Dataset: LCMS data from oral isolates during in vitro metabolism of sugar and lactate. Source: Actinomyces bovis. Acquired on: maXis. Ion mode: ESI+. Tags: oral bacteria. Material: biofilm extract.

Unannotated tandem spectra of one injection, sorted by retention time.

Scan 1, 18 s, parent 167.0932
ProductMz | 94.017 | 103.020 | 112.026 | 112.046 | 113.034 | 118.923 | 122.018 | 122.069 | 123.081 | 124.049 | 131.001 | 139.097 | 149.048 | 149.065 | 149.951 | 152.070 | 165.107 | 167.093
Relative | 105 | 150 | 344 | 93 | 146 | 129 | 94 | 153 | 159 | 94 | 105 | 182 | 143 | 88 | 91 | 215 | 126 | 1000

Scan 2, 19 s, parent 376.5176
ProductMz | 131.001 | 134.949 | 139.048 | 177.072 | 187.066 | 199.007 | 199.078 | 213.085 | 221.016 | 227.003 | 229.089 | 241.064 | 249.053 | 255.030 | 265.076 | 285.004 | 298.805 | 332.076
Relative | 141 | 90 | 147 | 102 | 123 | 91 | 1000 | 91 | 99 | 96 | 90 | 171 | 95 | 94 | 165 | 95 | 96 | 105

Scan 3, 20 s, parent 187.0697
ProductMz | 98.962 | 107.974 | 112.024 | 113.034 | 116.971 | 127.012 | 127.956 | 131.000 | 131.022 | 134.083 | 144.989 | 149.010 | 150.980 | 153.010 | 166.041 | 168.993 | 171.082 | 187.068
Relative | 119 | 185 | 117 | 174 | 154 | 121 | 117 | 117 | 117 | 146 | 145 | 205 | 253 | 126 | 126 | 117 | 190 | 1000

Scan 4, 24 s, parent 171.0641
ProductMz | 106.063 | 108.080 | 110.972 | 111.089 | 112.951 | 113.033 | 114.021 | 123.066 | 124.078 | 128.951 | 129.016 | 132.002 | 134.059 | 135.064 | 152.070 | 153.074 | 159.039 | 171.062
Relative | 116 | 101 | 76 | 83 | 133 | 128 | 81 | 82 | 126 | 90 | 91 | 76 | 776 | 143 | 1000 | 175 | 111 | 422

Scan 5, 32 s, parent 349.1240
ProductMz | 149.039 | 155.080 | 159.025 | 164.997 | 183.009 | 193.060 | 193.994 | 213.069 | 221.061 | 231.080 | 241.063 | 257.046 | 257.074 | 291.142 | 298.038 | 309.045 | 338.995 | 349.122
Relative | 167 | 165 | 250 | 158 | 151 | 148 | 160 | 181 | 218 | 186 | 179 | 197 | 499 | 214 | 186 | 227 | 155 | 1000

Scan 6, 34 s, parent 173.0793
ProductMz | 105.032 | 107.979 | 113.031 | 113.937 | 126.978 | 128.946 | 131.066 | 132.002 | 143.064 | 150.012 | 153.013 | 153.062 | 154.964 | 158.054 | 159.079 | 165.004 | 171.059 | 173.078
Relative | 132 | 113 | 117 | 113 | 119 | 135 | 150 | 154 | 115 | 119 | 108 | 147 | 119 | 163 | 124 | 161 | 128 | 1000

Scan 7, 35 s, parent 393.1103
ProductMz | 182.010 | 193.026 | 211.008 | 211.045 | 219.037 | 225.032 | 229.045 | 236.100 | 237.085 | 239.033 | 239.098 | 241.068 | 248.064 | 257.043 | 275.053 | 302.065 | 304.157 | 367.144
Relative | 113 | 152 | 130 | 151 | 107 | 103 | 149 | 108 | 166 | 627 | 161 | 198 | 111 | 1000 | 409 | 111 | 129 | 130

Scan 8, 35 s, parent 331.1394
ProductMz | 131.003 | 165.005 | 167.040 | 173.064 | 174.988 | 177.007 | 177.029 | 177.062 | 178.066 | 195.068 | 195.098 | 205.028 | 258.049 | 263.048 | 275.052 | 276.054 | 325.120 | 329.126
Relative | 87 | 105 | 88 | 102 | 109 | 236 | 168 | 1000 | 102 | 98 | 82 | 101 | 133 | 95 | 140 | 88 | 115 | 82

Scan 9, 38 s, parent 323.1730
ProductMz | 121.077 | 159.054 | 166.098 | 176.080 | 218.129 | 222.087 | 229.049 | 237.055 | 245.139 | 251.150 | 257.042 | 273.138 | 283.059 | 285.278 | 291.146 | 292.170 | 301.066 | 323.171
Relative | 72 | 184 | 271 | 91 | 72 | 82 | 82 | 112 | 69 | 74 | 79 | 121 | 85 | 75 | 199 | 62 | 70 | 1000

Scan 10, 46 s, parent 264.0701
ProductMz | 107.049 | 119.048 | 141.065 | 149.032 | 150.077 | 169.099 | 176.053 | 181.096 | 191.036 | 201.016 | 203.077 | 221.090 | 225.053 | 237.054 | 241.075 | 247.108 | 255.064 | 264.067
Relative | 271 | 188 | 173 | 164 | 335 | 169 | 340 | 311 | 194 | 183 | 1000 | 162 | 175 | 209 | 263 | 141 | 161 | 475

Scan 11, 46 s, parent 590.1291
ProductMz | 159.031 | 237.049 | 250.030 | 267.076 | 271.055 | 283.042 | 301.052 | 317.025 | 319.064 | 321.995 | 343.052 | 364.043 | 398.023 | 425.074 | 451.490 | 453.158 | 517.159 | 527.125
Relative | 152 | 233 | 131 | 161 | 137 | 246 | 508 | 244 | 250 | 177 | 129 | 270 | 148 | 124 | 124 | 129 | 129 | 1000

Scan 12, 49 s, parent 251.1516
ProductMz | 95.059 | 110.071 | 111.074 | 137.044 | 140.996 | 150.132 | 178.132 | 187.000 | 195.101 | 198.078 | 203.093 | 205.014 | 208.144 | 210.127 | 221.087 | 225.082 | 230.057 | 251.151
Relative | 158 | 263 | 189 | 133 | 125 | 139 | 135 | 139 | 118 | 131 | 122 | 135 | 137 | 170 | 127 | 149 | 135 | 1000

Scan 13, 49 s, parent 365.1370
ProductMz | 135.058 | 146.063 | 157.102 | 191.003 | 194.993 | 267.056 | 271.920 | 281.077 | 297.139 | 307.186 | 319.052 | 319.194 | 320.903 | 336.986 | 349.113 | 349.202 | 361.235 | 363.155
Relative | 714 | 753 | 987 | 649 | 701 | 727 | 662 | 766 | 701 | 1000 | 649 | 701 | 714 | 884 | 688 | 871 | 727 | 675

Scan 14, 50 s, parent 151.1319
ProductMz | 104.008 | 107.047 | 110.009 | 110.059 | 120.078 | 121.022 | 121.086 | 123.108 | 124.075 | 128.019 | 132.004 | 134.096 | 135.104 | 135.161 | 136.106 | 146.032 | 149.075 | 151.131
Relative | 88 | 71 | 51 | 58 | 125 | 77 | 95 | 82 | 65 | 55 | 172 | 840 | 1000 | 51 | 179 | 53 | 54 | 199

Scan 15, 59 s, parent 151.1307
ProductMz | 92.057 | 106.064 | 112.007 | 115.072 | 120.079 | 121.083 | 122.098 | 123.091 | 125.985 | 132.004 | 132.973 | 134.096 | 135.102 | 136.105 | 137.103 | 146.995 | 149.120 | 151.130
Relative | 51 | 71 | 49 | 73 | 138 | 50 | 65 | 61 | 50 | 69 | 78 | 510 | 1000 | 437 | 64 | 68 | 52 | 210

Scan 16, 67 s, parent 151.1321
ProductMz | 95.050 | 104.008 | 107.088 | 116.932 | 119.053 | 120.079 | 121.024 | 121.083 | 122.870 | 132.002 | 132.082 | 133.089 | 134.095 | 135.103 | 136.107 | 137.115 | 149.026 | 151.129
Relative | 81 | 81 | 95 | 75 | 91 | 154 | 64 | 74 | 71 | 139 | 59 | 78 | 334 | 1000 | 178 | 66 | 61 | 383

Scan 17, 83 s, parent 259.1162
ProductMz | 102.125 | 116.930 | 125.070 | 132.054 | 155.088 | 172.120 | 174.996 | 175.088 | 187.172 | 189.085 | 196.028 | 197.063 | 205.043 | 220.948 | 231.115 | 242.087 | 257.246 | 259.113
Relative | 126 | 135 | 157 | 126 | 130 | 146 | 137 | 141 | 141 | 126 | 146 | 159 | 126 | 166 | 170 | 128 | 460 | 1000

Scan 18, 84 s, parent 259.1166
ProductMz | 101.000 | 125.004 | 137.063 | 146.058 | 174.062 | 176.080 | 178.007 | 182.074 | 196.014 | 197.085 | 209.078 | 211.033 | 222.281 | 226.120 | 237.101 | 243.111 | 257.243 | 259.114
Relative | 92 | 86 | 82 | 95 | 87 | 78 | 77 | 95 | 73 | 73 | 83 | 98 | 81 | 78 | 73 | 75 | 116 | 1000

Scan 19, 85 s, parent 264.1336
ProductMz | 99.055 | 120.080 | 126.090 | 149.034 | 170.991 | 173.926 | 187.088 | 205.151 | 215.080 | 222.083 | 227.063 | 237.092 | 240.095 | 243.056 | 244.099 | 248.108 | 252.080 | 264.132
Relative | 137 | 141 | 144 | 322 | 134 | 176 | 156 | 129 | 151 | 161 | 137 | 127 | 146 | 141 | 134 | 134 | 146 | 1000

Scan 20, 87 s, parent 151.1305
ProductMz | 91.051 | 93.071 | 104.018 | 104.049 | 113.958 | 120.079 | 122.060 | 122.096 | 128.017 | 128.989 | 129.064 | 132.004 | 134.094 | 135.102 | 136.108 | 141.021 | 142.017 | 151.130
Relative | 42 | 90 | 76 | 62 | 43 | 224 | 39 | 109 | 83 | 77 | 65 | 102 | 379 | 1000 | 86 | 83 | 73 | 444

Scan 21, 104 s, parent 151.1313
ProductMz | 91.051 | 105.070 | 106.074 | 107.068 | 118.062 | 120.076 | 121.029 | 121.083 | 121.998 | 123.009 | 131.150 | 132.004 | 134.096 | 135.103 | 146.995 | 148.107 | 149.019 | 151.128
Relative | 70 | 65 | 67 | 72 | 62 | 65 | 102 | 96 | 56 | 53 | 53 | 117 | 299 | 1000 | 75 | 53 | 63 | 199

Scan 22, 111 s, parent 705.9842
ProductMz | 228.971 | 258.027 | 290.880 | 323.214 | 377.918 | 405.787 | 448.943 | 457.102 | 459.036 | 482.136 | 504.045 | 561.999 | 574.892 | 602.012 | 644.006 | 645.028 | 648.023 | 705.977
Relative | 100 | 104 | 102 | 102 | 124 | 111 | 128 | 134 | 122 | 107 | 111 | 111 | 105 | 168 | 1000 | 205 | 111 | 316

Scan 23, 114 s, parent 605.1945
ProductMz | 155.082 | 183.040 | 279.175 | 299.070 | 317.078 | 318.081 | 320.077 | 329.098 | 331.213 | 335.092 | 344.225 | 345.075 | 346.079 | 363.088 | 364.090 | 378.062 | 542.707 | 559.184
Relative | 151 | 111 | 153 | 346 | 719 | 373 | 128 | 184 | 120 | 1000 | 115 | 914 | 197 | 726 | 117 | 120 | 111 | 168

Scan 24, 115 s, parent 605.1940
ProductMz | 175.004 | 230.006 | 299.069 | 300.076 | 317.080 | 318.080 | 323.096 | 335.092 | 336.088 | 345.075 | 346.071 | 363.087 | 364.083 | 365.080 | 451.101 | 456.974 | 559.184 | 603.254
Relative | 117 | 115 | 182 | 163 | 701 | 171 | 104 | 454 | 145 | 1000 | 284 | 862 | 251 | 129 | 108 | 115 | 334 | 108

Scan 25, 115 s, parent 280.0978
ProductMz | 107.046 | 136.077 | 147.092 | 170.017 | 177.164 | 189.099 | 193.016 | 202.019 | 202.161 | 223.021 | 223.101 | 236.930 | 239.079 | 241.046 | 255.212 | 261.123 | 272.111 | 280.097
Relative | 361 | 544 | 645 | 361 | 278 | 333 | 361 | 372 | 267 | 300 | 383 | 328 | 272 | 389 | 272 | 539 | 333 | 1000

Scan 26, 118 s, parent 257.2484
ProductMz | 151.123 | 153.030 | 154.076 | 154.123 | 168.058 | 169.132 | 196.017 | 197.127 | 198.128 | 199.133 | 219.107 | 219.218 | 221.052 | 234.110 | 235.109 | 241.093 | 243.116 | 253.083
Relative | 153 | 114 | 138 | 138 | 138 | 278 | 114 | 269 | 131 | 162 | 1000 | 123 | 151 | 768 | 138 | 123 | 289 | 168

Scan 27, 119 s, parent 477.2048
ProductMz | 235.072 | 253.082 | 271.097 | 281.079 | 282.078 | 283.104 | 284.106 | 289.105 | 299.090 | 300.091 | 301.121 | 302.130 | 317.102 | 318.106 | 446.543 | 461.229 | 475.234 | 477.199
Relative | 168 | 494 | 436 | 589 | 100 | 899 | 124 | 196 | 1000 | 288 | 92 | 74 | 622 | 128 | 119 | 78 | 93 | 362

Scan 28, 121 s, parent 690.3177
ProductMz | 253.062 | 271.071 | 297.053 | 298.067 | 315.062 | 316.078 | 317.087 | 334.091 | 335.093 | 447.168 | 465.179 | 467.171 | 493.173 | 494.187 | 495.178 | 497.169 | 512.202 | 513.206
Relative | 246 | 274 | 288 | 288 | 667 | 892 | 189 | 759 | 167 | 167 | 422 | 176 | 1000 | 832 | 402 | 161 | 991 | 340

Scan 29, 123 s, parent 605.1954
ProductMz | 261.122 | 280.095 | 281.102 | 299.070 | 300.073 | 317.080 | 318.083 | 335.092 | 336.093 | 345.074 | 363.086 | 364.093 | 378.657 | 410.153 | 410.654 | 411.159 | 559.183 | 560.183
Relative | 106 | 1000 | 92 | 469 | 93 | 545 | 109 | 497 | 93 | 562 | 519 | 102 | 80 | 334 | 117 | 65 | 115 | 145

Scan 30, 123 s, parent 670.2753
ProductMz | 255.002 | 261.122 | 262.129 | 280.096 | 281.097 | 283.103 | 299.087 | 317.101 | 336.103 | 410.153 | 410.655 | 411.153 | 413.159 | 413.267 | 477.200 | 495.206 | 540.207 | 583.219
Relative | 28 | 110 | 27 | 1000 | 89 | 45 | 111 | 83 | 27 | 417 | 310 | 52 | 54 | 25 | 52 | 29 | 141 | 33

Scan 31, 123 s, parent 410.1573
ProductMz | 107.048 | 121.083 | 136.077 | 154.076 | 155.077 | 163.017 | 217.134 | 229.045 | 254.011 | 261.122 | 262.134 | 280.095 | 281.093 | 299.069 | 317.080 | 335.090 | 336.095 | 347.109
Relative | 118 | 45 | 96 | 67 | 62 | 49 | 45 | 46 | 44 | 136 | 76 | 1000 | 83 | 152 | 197 | 156 | 69 | 55

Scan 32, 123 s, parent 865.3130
ProductMz | 299.070 | 300.076 | 317.080 | 318.082 | 335.088 | 336.093 | 345.075 | 346.079 | 347.083 | 363.085 | 364.093 | 365.101 | 559.182 | 560.193 | 561.199 | 605.191 | 606.195 | 607.197
Relative | 292 | 58 | 419 | 53 | 206 | 66 | 804 | 283 | 59 | 982 | 111 | 68 | 330 | 65 | 53 | 1000 | 464 | 116

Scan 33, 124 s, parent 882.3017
ProductMz | 315.042 | 316.039 | 317.081 | 333.052 | 335.053 | 336.059 | 360.051 | 361.047 | 362.058 | 363.047 | 380.075 | 575.161 | 576.162 | 577.163 | 620.148 | 621.159 | 622.178 | 623.183
Relative | 282 | 140 | 137 | 338 | 357 | 127 | 116 | 1000 | 388 | 217 | 666 | 348 | 181 | 234 | 141 | 261 | 432 | 126

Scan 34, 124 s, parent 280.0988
ProductMz | 107.048 | 113.074 | 136.008 | 136.073 | 154.069 | 155.080 | 170.011 | 174.024 | 175.005 | 181.034 | 183.045 | 193.016 | 211.045 | 215.024 | 222.999 | 233.129 | 261.125 | 262.125
Relative | 317 | 303 | 256 | 504 | 259 | 277 | 554 | 248 | 319 | 224 | 259 | 256 | 227 | 251 | 322 | 282 | 1000 | 201

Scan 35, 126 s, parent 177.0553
ProductMz | 107.049 | 110.034 | 117.937 | 128.044 | 129.102 | 132.004 | 136.003 | 146.051 | 150.041 | 152.996 | 158.006 | 158.960 | 159.044 | 167.040 | 168.049 | 175.043 | 175.062 | 177.055
Relative | 175 | 123 | 123 | 128 | 139 | 204 | 121 | 170 | 141 | 159 | 144 | 256 | 612 | 148 | 475 | 164 | 128 | 1000

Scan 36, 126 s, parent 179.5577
ProductMz | 100.016 | 107.049 | 108.054 | 122.839 | 137.054 | 139.053 | 146.056 | 147.046 | 150.014 | 150.039 | 151.116 | 157.070 | 159.044 | 160.987 | 166.067 | 168.048 | 170.040 | 177.052
Relative | 146 | 248 | 262 | 144 | 177 | 158 | 312 | 144 | 125 | 319 | 125 | 125 | 506 | 146 | 123 | 917 | 129 | 1000

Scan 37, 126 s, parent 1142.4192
ProductMz | 317.082 | 356.019 | 362.066 | 363.067 | 366.065 | 380.075 | 381.077 | 382.074 | 385.092 | 559.188 | 622.180 | 623.188 | 624.186 | 750.243 | 754.665 | 882.294 | 883.305 | 884.301
Relative | 62 | 56 | 646 | 147 | 50 | 1000 | 216 | 80 | 52 | 59 | 943 | 398 | 58 | 63 | 51 | 147 | 129 | 69

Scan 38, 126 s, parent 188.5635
ProductMz | 97.998 | 107.048 | 124.016 | 125.984 | 127.037 | 130.063 | 141.055 | 142.059 | 146.056 | 146.075 | 148.993 | 150.041 | 159.041 | 168.048 | 168.099 | 177.053 | 179.050 | 186.060
Relative | 124 | 227 | 118 | 90 | 96 | 98 | 90 | 90 | 101 | 106 | 138 | 114 | 300 | 613 | 98 | 1000 | 113 | 184

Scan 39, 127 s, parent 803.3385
ProductMz | 259.096 | 280.096 | 281.099 | 283.106 | 284.104 | 301.114 | 317.081 | 345.074 | 346.082 | 363.080 | 363.125 | 410.150 | 410.653 | 412.162 | 540.212 | 540.723 | 559.187 | 564.055
Relative | 92 | 575 | 101 | 1000 | 288 | 85 | 301 | 235 | 123 | 183 | 92 | 104 | 166 | 126 | 121 | 270 | 136 | 109

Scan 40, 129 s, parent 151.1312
ProductMz | 91.061 | 101.000 | 104.005 | 106.064 | 106.081 | 107.071 | 110.005 | 120.081 | 122.097 | 128.050 | 132.003 | 133.009 | 134.095 | 135.002 | 135.103 | 136.104 | 148.980 | 151.130
Relative | 72 | 111 | 76 | 90 | 113 | 78 | 53 | 246 | 138 | 56 | 146 | 78 | 384 | 49 | 1000 | 150 | 66 | 451

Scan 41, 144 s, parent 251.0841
ProductMz | 91.049 | 134.072 | 149.944 | 160.110 | 167.035 | 168.939 | 180.978 | 189.022 | 198.956 | 204.115 | 208.040 | 212.952 | 213.051 | 227.135 | 231.111 | 233.058 | 236.036 | 249.127
Relative | 402 | 527 | 393 | 402 | 491 | 527 | 429 | 580 | 580 | 643 | 500 | 509 | 402 | 1000 | 544 | 482 | 455 | 723

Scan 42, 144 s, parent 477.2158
ProductMz | 249.120 | 250.123 | 251.082 | 252.083 | 253.081 | 257.077 | 269.092
Relative | 173 | 33 | 1000 | 171 | 36 | 29 | 21

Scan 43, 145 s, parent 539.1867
ProductMz | 251.086 | 267.047 | 268.042 | 273.071 | 283.098 | 285.056 | 287.055 | 303.072 | 311.085 | 313.053 | 313.212 | 314.059 | 329.103 | 331.061 | 333.049 | 347.111 | 498.138 | 537.216
Relative | 253 | 691 | 371 | 266 | 379 | 1000 | 282 | 441 | 355 | 739 | 306 | 562 | 729 | 981 | 288 | 301 | 269 | 263

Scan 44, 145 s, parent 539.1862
ProductMz | 267.048 | 283.091 | 285.058 | 286.065 | 301.108 | 303.065 | 304.070 | 305.063 | 311.090 | 313.055 | 319.116 | 329.100 | 331.062 | 332.072 | 347.107 | 495.207 | 513.214 | 539.186
Relative | 567 | 158 | 408 | 172 | 158 | 1000 | 326 | 135 | 224 | 371 | 142 | 373 | 720 | 186 | 263 | 186 | 145 | 228

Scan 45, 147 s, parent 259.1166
ProductMz | 97.063 | 113.069 | 121.098 | 122.104 | 135.016 | 136.075 | 154.073 | 158.001 | 198.048 | 200.058 | 214.098 | 227.063 | 229.071 | 234.111 | 239.101 | 241.099 | 257.240 | 259.113
Relative | 45 | 49 | 41 | 50 | 45 | 79 | 46 | 41 | 47 | 41 | 41 | 47 | 41 | 49 | 47 | 40 | 71 | 1000

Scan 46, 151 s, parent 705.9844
ProductMz | 313.946 | 316.119 | 322.034 | 409.463 | 476.950 | 480.115 | 501.007 | 517.783 | 530.078 | 539.494 | 539.989 | 644.008 | 644.204 | 645.007 | 654.947 | 685.973 | 690.002 | 705.985
Relative | 114 | 114 | 103 | 124 | 112 | 116 | 112 | 126 | 109 | 135 | 166 | 1000 | 114 | 398 | 145 | 128 | 130 | 143

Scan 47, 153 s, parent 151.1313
ProductMz | 93.054 | 99.981 | 105.070 | 106.072 | 110.986 | 117.057 | 120.078 | 122.096 | 124.016 | 132.002 | 134.096 | 135.104 | 135.162 | 136.106 | 137.112 | 140.062 | 149.114 | 151.130
Relative | 49 | 74 | 78 | 57 | 56 | 86 | 52 | 82 | 77 | 210 | 265 | 1000 | 31 | 135 | 65 | 92 | 78 | 350

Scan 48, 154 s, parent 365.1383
ProductMz | 136.035 | 179.069 | 198.981 | 227.985 | 238.873 | 255.008 | 274.928 | 281.077 | 281.995 | 282.079 | 299.062 | 306.132 | 320.992 | 324.833 | 331.014 | 340.018 | 343.207 | 365.136
Relative | 167 | 144 | 171 | 137 | 123 | 194 | 155 | 146 | 158 | 162 | 123 | 121 | 142 | 126 | 158 | 153 | 185 | 1000

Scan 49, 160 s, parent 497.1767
ProductMz | 219.040 | 237.059 | 255.065 | 267.048 | 268.041 | 268.107 | 269.090 | 273.074 | 285.056 | 303.068 | 304.079 | 305.066 | 313.052 | 315.043 | 321.080 | 331.060 | 332.066 | 469.186
Relative | 118 | 116 | 127 | 367 | 118 | 108 | 102 | 161 | 891 | 465 | 145 | 133 | 476 | 175 | 121 | 1000 | 227 | 120

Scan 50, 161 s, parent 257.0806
ProductMz | 125.070 | 141.992 | 152.027 | 181.096 | 182.101 | 190.066 | 208.056 | 209.075 | 214.203 | 216.841 | 228.987 | 229.103 | 236.093 | 237.054 | 241.012 | 248.067 | 255.066 | 257.082
Relative | 288 | 137 | 104 | 1000 | 143 | 104 | 179 | 102 | 107 | 116 | 104 | 141 | 101 | 239 | 105 | 185 | 258 | 192

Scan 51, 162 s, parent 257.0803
ProductMz | 119.031 | 125.070 | 137.045 | 153.052 | 162.055 | 168.962 | 169.019 | 181.095 | 184.908 | 187.082 | 209.067 | 218.933 | 219.217 | 230.012 | 234.068 | 237.061 | 255.061 | 257.080
Relative | 134 | 225 | 156 | 156 | 153 | 147 | 134 | 1000 | 130 | 132 | 160 | 132 | 134 | 140 | 147 | 175 | 186 | 417

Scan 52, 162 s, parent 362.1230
ProductMz | 181.097 | 183.989 | 194.071 | 211.054 | 219.042 | 229.096 | 237.055 | 255.064 | 257.080 | 259.077 | 263.080 | 267.045 | 285.056 | 291.078 | 292.083 | 303.071 | 305.070 | 333.063
Relative | 847 | 178 | 174 | 210 | 447 | 228 | 278 | 318 | 1000 | 239 | 172 | 544 | 314 | 192 | 221 | 275 | 210 | 201

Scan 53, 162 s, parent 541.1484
ProductMz | 167.007 | 219.043 | 237.051 | 255.062 | 267.041 | 268.057 | 285.055 | 303.066 | 310.115 | 311.165 | 313.052 | 331.061 | 332.073 | 333.058 | 416.070 | 495.138 | 496.142 | 497.143
Relative | 168 | 199 | 249 | 242 | 568 | 168 | 386 | 1000 | 242 | 163 | 496 | 604 | 192 | 161 | 151 | 652 | 185 | 180

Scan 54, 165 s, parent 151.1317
ProductMz | 101.006 | 107.050 | 115.055 | 120.079 | 128.021 | 129.956 | 132.002 | 133.097 | 134.096 | 134.942 | 135.005 | 135.104 | 135.128 | 136.104 | 137.107 | 140.980 | 149.119 | 151.132
Relative | 67 | 61 | 97 | 132 | 62 | 84 | 188 | 67 | 500 | 45 | 63 | 1000 | 58 | 291 | 66 | 53 | 76 | 192

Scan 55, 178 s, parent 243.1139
ProductMz | 119.072 | 152.058 | 160.109 | 160.952 | 167.045 | 179.013 | 187.123 | 205.093 | 211.091 | 215.117 | 216.117 | 220.095 | 220.153 | 225.099 | 227.109 | 229.071 | 229.100 | 229.195
Relative | 154 | 406 | 355 | 158 | 186 | 188 | 440 | 236 | 241 | 514 | 177 | 800 | 158 | 165 | 170 | 163 | 1000 | 158

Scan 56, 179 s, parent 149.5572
ProductMz | 45.021 | 89.953 | 103.052 | 119.031 | 119.072 | 120.081 | 130.063 | 132.005 | 133.014 | 133.090 | 134.096 | 135.103 | 136.107 | 137.101 | 142.877
Relative | 39 | 90 | 71 | 66 | 64 | 72 | 58 | 77 | 84 | 67 | 520 | 1000 | 241 | 85 | 30

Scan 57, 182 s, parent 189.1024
ProductMz | 90.017 | 105.999 | 127.019 | 128.044 | 129.052 | 130.029 | 137.046 | 142.965 | 150.036 | 150.127 | 159.011 | 159.045 | 168.047 | 169.046 | 172.039 | 177.054 | 178.061 | 180.058
Relative | 118 | 112 | 109 | 167 | 94 | 84 | 98 | 95 | 203 | 93 | 120 | 428 | 1000 | 100 | 197 | 678 | 103 | 87

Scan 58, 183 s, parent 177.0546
ProductMz | 91.080 | 100.990 | 107.059 | 119.037 | 120.080 | 122.018 | 127.055 | 135.001 | 149.010 | 150.033 | 153.028 | 158.146 | 159.011 | 159.041 | 160.100 | 165.020 | 168.050 | 177.054
Relative | 188 | 118 | 144 | 264 | 135 | 123 | 174 | 137 | 123 | 153 | 132 | 130 | 153 | 295 | 167 | 139 | 1000 | 406

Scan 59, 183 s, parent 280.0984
ProductMz | 95.001 | 107.051 | 128.041 | 135.051 | 136.076 | 150.979 | 168.051 | 169.060 | 207.057 | 213.083 | 218.097 | 227.042 | 237.101 | 248.959 | 254.103 | 258.107 | 261.122 | 280.096
Relative | 55 | 53 | 65 | 60 | 59 | 54 | 57 | 53 | 64 | 60 | 60 | 58 | 59 | 56 | 57 | 68 | 185 | 1000

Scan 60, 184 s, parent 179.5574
ProductMz | 119.034 | 120.082 | 124.071 | 127.032 | 128.044 | 137.048 | 141.065 | 145.046 | 148.004 | 149.007 | 150.037 | 151.971 | 159.043 | 160.944 | 168.049 | 168.115 | 169.053 | 177.055
Relative | 106 | 112 | 103 | 106 | 106 | 298 | 237 | 146 | 101 | 109 | 135 | 107 | 172 | 104 | 1000 | 114 | 138 | 428
